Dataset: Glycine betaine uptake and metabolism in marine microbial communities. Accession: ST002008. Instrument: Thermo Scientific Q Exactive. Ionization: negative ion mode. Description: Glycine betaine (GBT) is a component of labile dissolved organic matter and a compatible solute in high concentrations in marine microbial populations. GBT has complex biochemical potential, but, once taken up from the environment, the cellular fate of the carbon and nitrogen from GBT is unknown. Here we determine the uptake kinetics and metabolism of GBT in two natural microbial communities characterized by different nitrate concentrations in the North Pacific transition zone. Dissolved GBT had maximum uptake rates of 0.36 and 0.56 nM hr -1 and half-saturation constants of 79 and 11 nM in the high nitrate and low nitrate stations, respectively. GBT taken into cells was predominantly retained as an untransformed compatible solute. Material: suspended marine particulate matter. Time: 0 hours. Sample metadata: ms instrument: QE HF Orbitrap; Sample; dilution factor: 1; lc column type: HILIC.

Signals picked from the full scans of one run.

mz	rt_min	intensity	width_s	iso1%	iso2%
61.0170	0.26	2.2e5	9	-	-
92.0494	0.26	1.5e5	16	-	-
390.8322	0.26	1.4e5	8	-	-
239.1401	0.28	8.9e4	10	-	-
334.8966	0.29	2.6e5	44	-	-
60.9787	0.29	1.5e5	19	-	-
128.0342	0.29	1.1e5	7	-	-
244.8748	0.31	2.6e5	59	-	-
350.8394	0.32	1.6e5	30	-	-
60.8696	0.34	6.3e5	5	-	-
129.0911	0.34	1.4e5	34	-	-
194.9054	0.36	5.2e5	44	-	-
92.0241	0.40	6.6e5	5	-	-
105.0447	0.42	6.7e5	4	-	-
123.0553	0.42	6.6e5	4	-	-
157.0511	0.42	6.5e5	8	-	-
171.0668	0.42	6.4e5	4	-	-
111.0553	0.42	6.3e5	4	-	-
120.0557	0.42	6.3e5	4	-	-
134.0350	0.42	6.1e5	7	-	-
81.0446	0.42	6.0e5	5	-	-
68.0130	0.42	5.9e5	6	-	-
82.0286	0.42	5.6e5	4	-	-
122.0349	0.42	4.8e5	6	-	-
95.0239	0.42	4.4e5	8	-	-
173.0824	0.42	4.4e5	6	-	-
138.0663	0.42	4.2e5	6	-	-
96.0556	0.42	3.9e5	4	-	-
124.0506	0.42	3.6e5	7	-	-
65.9972	0.42	3.4e5	7	-	-
162.0665	0.42	2.6e5	13	-	-
114.0186	0.42	2.4e5	17	-	-
141.0005	0.42	2.1e5	19	-	-
210.0591	0.44	5.0e5	13	-	-
283.6373	0.44	1.4e5	26	-	-
94.9794	0.45	6.3e5	31	-	-
157.0150	0.45	5.6e5	49	-	-
73.0283	0.45	5.3e5	71	-	-
61.0270	0.47	2.7e5	25	-	-
115.0390	0.47	1.3e5	32	-	-
311.1691	0.47	1.0e5	9	-	-
214.0801	0.50	3.5e5	25	-	-
227.2016	0.50	1.4e5	23	-	-
239.1401	0.50	1.0e5	9	-	-
60.9794	0.52	2.1e5	27	-	-
76.9688	0.52	1.1e5	12	-	-
61.0040	0.53	2.2e5	13	-	-
154.0865	0.53	1.2e5	24	-	-
130.0401	0.55	4.2e5	8	-	-
100.0393	0.55	3.3e5	52	-	-
177.0775	0.55	1.8e5	5	-	-
93.0334	0.56	4.1e5	79	-	-
228.1108	0.58	1.7e5	8	-	-
440.8608	0.63	1.1e5	20	-	-
212.8715	0.63	9.0e4	7	-	-
118.9318	0.63	8.3e4	8	-	-
61.0101	0.64	2.1e5	30	-	-
294.9038	0.66	3.6e5	78	-	-
114.0185	0.66	1.3e5	6	-	-
105.0447	0.67	4.4e5	5	-	-
99.0188	0.67	2.2e5	9	-	-
189.0776	0.67	1.6e5	12	-	-
74.9927	0.67	1.4e5	13	-	-
156.9203	0.67	1.2e5	9	-	-
205.1594	0.69	3.4e5	42	-	-
84.0079	0.69	2.0e5	38	-	-
60.9670	0.69	1.8e5	17	-	-
164.0346	0.70	1.1e5	30	-	-
146.0239	0.74	1.5e5	24	-	-
228.9318	0.75	4.9e5	150	-	-
228.0983	0.80	2.1e5	9	-	-
115.0390	0.81	1.3e5	10	-	-
128.0343	0.81	8.2e4	9	-	-
107.0434	0.83	3.6e5	6	-	-
101.0596	0.83	2.5e5	91	-	-
175.0619	0.83	2.1e5	7	-	-
105.0447	0.86	3.2e5	7	-	-
163.0618	0.88	5.5e5	7	-	-
120.0557	0.88	5.0e5	9	-	-
136.0506	0.88	4.1e5	5	-	-
148.0507	0.88	3.8e5	9	-	-
147.0668	0.88	3.2e5	6	-	-
150.0664	0.88	2.9e5	7	-	-
110.0349	0.88	2.6e5	7	-	-
138.0663	0.88	2.2e5	10	-	-
107.0240	0.88	2.2e5	9	-	-
124.0506	0.88	1.7e5	10	-	-
60.9670	0.88	1.5e5	4	-	-
80.9155	0.89	9.6e4	10	-	-
60.9782	0.91	2.2e5	34	-	-
239.1402	0.91	1.3e5	12	-	-
143.9148	0.91	1.2e5	10	-	-
61.0271	0.93	3.3e5	42	-	-
228.0901	0.96	1.7e5	9	-	-
61.0043	0.97	2.5e5	25	-	-
227.2015	0.99	1.3e5	34	-	-
61.0359	1.02	4.0e5	18	-	-
228.0859	1.04	2.0e5	8	-	-
154.0866	1.07	1.0e5	22	-	-
210.0591	1.08	3.7e5	24	-	-
